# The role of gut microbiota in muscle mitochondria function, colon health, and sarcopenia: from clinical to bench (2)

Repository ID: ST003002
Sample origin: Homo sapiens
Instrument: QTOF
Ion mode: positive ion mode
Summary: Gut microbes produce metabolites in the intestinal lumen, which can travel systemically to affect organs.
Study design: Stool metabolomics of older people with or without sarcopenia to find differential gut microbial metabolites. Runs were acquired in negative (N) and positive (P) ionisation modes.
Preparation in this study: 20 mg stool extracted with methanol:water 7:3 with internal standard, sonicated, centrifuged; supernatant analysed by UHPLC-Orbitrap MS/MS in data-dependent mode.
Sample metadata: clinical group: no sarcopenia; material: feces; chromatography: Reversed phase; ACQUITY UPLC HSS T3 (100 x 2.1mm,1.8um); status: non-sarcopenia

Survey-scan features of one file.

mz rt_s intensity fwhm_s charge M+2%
188.176 41 9.2e3 2 - -
404.990 41 1.2e3 2 - -
262.978 41 3.4e3 2 - -
498.065 41 2.0e3 2 - -
420.966 41 1.3e3 2 - -
104.993 41 1.1e3 2 - -
278.952 42 1.4e4 3 1 22
360.955 42 6.0e3 3 1 20
344.981 42 2.1e3 3 - -
600.943 42 1.9e3 3 1 -
442.958 42 1.4e3 3 - -
294.929 42 1.4e3 4 - -
136.940 42 8.0e3 3 - -
616.917 42 1.8e3 3 1 53
540.934 42 1.6e3 2 - -
300.946 42 1.4e3 2 - -
218.943 42 1.4e3 2 - -
376.929 43 1.4e4 3 1 27
458.932 43 2.2e3 3 - -
392.906 43 2.0e3 3 - -
316.920 43 1.5e3 3 - -
556.908 43 1.3e3 2 - -
474.906 43 1.3e3 3 - -
250.095 43 1.6e3 4 - -
146.166 44 1.7e3 2 - -
156.042 46 1.3e3 3 - -
198.053 46 1.2e3 3 - -
145.170 46 1.4e4 3 1 -
226.131 46 1.7e3 4 - -
376.929 47 4.3e3 3 - -
392.906 47 2.2e3 3 - -
203.087 48 9.6e3 3 1 -
184.074 48 1.2e3 3 - -
235.202 48 9.1e3 2 1 -
94.065 49 8.1e4 3 1 -
104.108 49 7.3e4 2 1 -
170.058 49 2.3e4 2 1 4
301.153 49 3.4e3 2 - -
198.089 49 2.2e3 2 - -
225.160 49 1.6e3 2 - -
187.114 49 1.5e3 2 - -
182.116 49 1.4e3 2 - -
274.105 49 1.3e3 2 - -
182.058 49 9.3e3 2 - -
154.084 49 4.7e3 2 - -
176.011 49 3.8e3 2 - -
247.202 49 3.3e3 2 - -
108.081 49 3.2e3 3 - -
124.024 49 2.6e3 1 - -
138.092 49 2.4e3 3 - -
166.084 49 2.2e3 2 - -
297.180 49 1.9e3 2 - -
131.118 49 1.5e3 3 - -
285.179 49 1.5e3 2 - -
132.102 50 3.7e4 2 1 -
165.131 50 1.9e4 3 1 -
118.086 50 1.4e4 2 1 3
144.102 50 1.1e4 2 1 -
138.055 50 1.0e4 2 1 -
179.147 50 4.9e3 3 1 -
291.228 50 4.3e3 2 - -
150.092 50 3.7e3 3 1 -
114.067 50 3.5e3 2 - -
303.227 50 2.8e3 2 - -
152.107 50 2.6e3 2 - -
87.044 50 2.5e3 3 - -
114.091 50 2.4e3 3 - -
224.128 50 2.2e3 3 - -
287.244 50 2.1e3 3 - -
196.133 50 1.6e3 3 - -
146.118 50 6.0e4 3 1 -
194.118 50 1.3e4 3 1 -
101.060 50 1.2e4 3 1 -
100.076 50 8.1e3 3 - -
110.061 50 5.1e3 2 - -
176.129 50 1.8e3 3 - -
152.071 50 1.5e3 3 - -
130.086 50 1.5e3 3 - -
55.055 50 1.3e3 3 - -
160.134 51 4.4e5 2 1 -
230.187 51 1.2e5 2 1 1
145.134 51 9.4e3 3 - -
124.076 51 3.4e3 2 - -
128.107 51 1.9e3 3 - -
245.150 51 1.4e3 2 - -
204.102 51 1.1e3 2 - -
439.121 51 5.6e3 2 1 -
423.147 51 1.7e3 3 - -
220.119 51 1.1e3 2 - -
170.058 52 4.8e3 2 - -
279.084 52 2.3e3 2 - -
252.168 52 1.2e3 2 - -
268.142 52 2.7e3 2 - -
146.165 53 3.7e4 2 1 -
129.139 53 4.8e3 3 - -
112.112 53 2.2e3 3 - -
239.026 53 1.3e5 6 1 15
381.038 53 2.3e4 3 1 30
129.013 53 1.1e4 7 - -
303.023 53 7.2e3 3 1 29
401.003 53 2.7e3 4 1 25
245.234 53 2.2e3 3 1 -
84.081 53 1.7e3 7 - -
385.029 53 1.7e3 4 1 25
225.010 53 1.2e3 4 - -
161.012 54 3.7e4 5 1 12
72.081 54 3.4e4 3 1 -
397.015 54 1.6e4 3 1 16
319.001 54 1.4e4 3 1 14
334.978 54 7.1e3 3 1 8
412.992 54 5.6e3 3 1 9
121.502 54 4.4e3 6 - -
256.964 54 4.1e3 3 - -
240.987 54 3.8e3 3 - -
129.514 54 2.5e3 7 - -
82.997 54 2.4e3 6 - -
116.977 54 1.4e3 5 - -
122.500 54 1.2e3 7 - -
188.176 54 1.7e5 3 1 -
255.004 54 1.2e5 5 1 5
176.990 54 8.9e4 5 1 3
86.097 54 4.4e4 3 1 -
98.976 54 1.9e4 5 1 -
145.170 54 1.4e4 2 - -
103.123 54 2.9e3 3 - -
130.012 54 2.7e3 7 - -
210.157 54 2.0e3 3 - -
156.149 54 1.6e3 3 - -
333.017 54 1.6e3 6 - -
416.979 54 1.3e3 4 - -
74.479 54 1.2e3 7 - -
322.990 54 1.2e3 4 1 -
202.191 55 8.4e3 4 1 -
171.150 55 8.1e3 4 1 -
82.495 55 5.7e3 7 - -
258.994 55 3.9e3 5 - -
243.017 55 2.1e3 6 - -
309.226 55 2.0e3 2 - -
74.983 55 1.9e3 6 - -
180.981 55 1.8e3 5 - -
81.991 55 1.5e3 6 - -
325.200 55 1.3e3 2 - -
101.004 55 4.3e3 15 - -
90.483 55 3.8e3 12 - -
90.507 55 2.4e3 7 - -
90.007 56 1.4e4 6 - -
287.244 56 1.2e4 5 1 -
137.002 56 4.8e3 13 - -
58.988 56 4.0e3 12 - -
83.493 56 1.3e3 7 - -
94.066 56 1.2e5 3 1 -
97.995 56 1.3e4 12 - -
91.005 56 3.1e3 7 - -
257.978 56 1.7e3 7 - -
136.048 56 1.3e3 3 - -
114.067 57 8.3e3 4 - -
240.122 57 1.2e3 3 - -
118.086 58 2.7e4 3 1 -
100.076 58 1.7e4 4 1 -
131.118 58 1.4e4 2 - -
114.092 58 8.0e3 2 1 -
138.092 58 7.0e3 3 - -
132.102 58 4.9e3 4 - -
123.055 58 2.4e3 2 - -
246.181 58 1.5e3 5 - -
216.207 58 1.3e3 2 - -
165.103 58 1.3e3 2 - -
83.050 58 1.2e3 5 - -
183.113 58 1.2e3 2 - -
123.092 58 2.2e3 5 - -
110.061 59 4.1e4 2 1 -
101.060 59 2.1e4 4 1 -
195.161 59 3.0e3 3 - -
140.071 59 2.4e3 3 - -
182.117 59 1.2e3 4 - -
160.134 59 4.2e5 3 1 -
55.055 59 1.8e3 5 - -
251.974 60 6.1e3 7 1 -
192.962 60 3.1e3 6 1 -
63.999 60 2.4e3 12 - -
209.176 60 1.5e3 3 - -
146.154 60 1.2e4 3 1 -
146.118 61 1.9e4 3 1 -
150.092 61 1.6e4 2 1 -
179.147 61 1.3e4 2 1 -
108.081 61 9.9e3 3 1 -
79.022 61 3.8e5 11 1 3
224.128 61 3.5e3 5 1 -
203.139 61 1.6e3 2 - -
145.134 62 6.0e4 2 1 -
86.097 62 1.6e4 3 1 -
149.107 62 1.4e3 3 - -
128.107 62 7.6e3 3 1 -
152.107 62 7.1e3 3 - -
152.071 62 6.3e3 3 - -
194.118 63 5.5e4 3 1 -
196.133 63 4.1e3 2 - -
137.107 63 3.6e3 3 - -
206.118 64 4.0e3 3 1 -
204.102 64 3.6e3 3 1 -
